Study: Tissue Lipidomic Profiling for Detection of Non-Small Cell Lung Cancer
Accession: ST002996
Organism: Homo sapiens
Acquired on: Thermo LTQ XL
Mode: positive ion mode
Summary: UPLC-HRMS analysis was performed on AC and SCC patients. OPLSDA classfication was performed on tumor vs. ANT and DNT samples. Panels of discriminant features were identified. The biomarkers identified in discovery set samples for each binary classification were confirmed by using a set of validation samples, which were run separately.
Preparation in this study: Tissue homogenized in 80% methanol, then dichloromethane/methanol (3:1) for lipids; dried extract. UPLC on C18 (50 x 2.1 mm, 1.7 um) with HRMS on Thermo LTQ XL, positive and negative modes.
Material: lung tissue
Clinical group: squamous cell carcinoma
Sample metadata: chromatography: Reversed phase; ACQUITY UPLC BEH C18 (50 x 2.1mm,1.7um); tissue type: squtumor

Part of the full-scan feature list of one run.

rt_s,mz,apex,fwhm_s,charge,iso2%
44,315.135,4.4e6,7,-,-
44,396.311,4.1e6,10,-,-
44,189.134,3.5e6,15,-,-
44,221.117,3.4e6,7,-,-
44,414.321,3.1e6,9,-,-
44,332.199,2.9e6,9,-,-
44,435.157,2.5e6,7,-,-
44,314.269,2.2e6,13,-,-
44,308.198,1.5e6,9,-,-
44,158.117,1.4e6,41,-,-
44,334.235,1.1e6,11,-,-
44,200.237,7.8e5,7,-,-
44,132.066,7.0e5,23,-,-
44,295.227,7.0e5,11,-,-
46,603.292,7.2e6,8,1,-
46,422.303,5.9e6,18,1,-
46,659.258,5.5e6,7,1,-
46,320.256,5.3e6,18,1,-
46,156.077,4.8e6,36,-,-
46,546.283,3.7e6,8,-,-
46,570.282,3.4e6,9,1,-
46,638.329,3.2e6,8,1,-
46,643.285,3.1e6,7,-,-
46,641.365,2.6e6,8,-,-
46,500.277,2.5e6,10,-,-
46,440.337,2.5e6,8,1,-
46,397.200,2.2e6,14,1,-
46,432.420,2.2e6,8,-,-
46,189.160,2.2e6,21,-,-
46,664.462,1.8e6,10,-,-
46,685.391,1.7e6,8,-,-
46,465.345,1.7e6,16,-,-
46,142.026,1.5e6,26,-,-
46,270.243,1.3e6,14,-,-
46,277.180,1.1e6,9,-,-
46,277.216,9.8e5,7,-,-
46,246.181,9.7e5,13,-,-
46,203.107,9.2e5,7,-,-
46,464.337,7.6e5,8,-,-
48,337.273,7.4e6,13,1,-
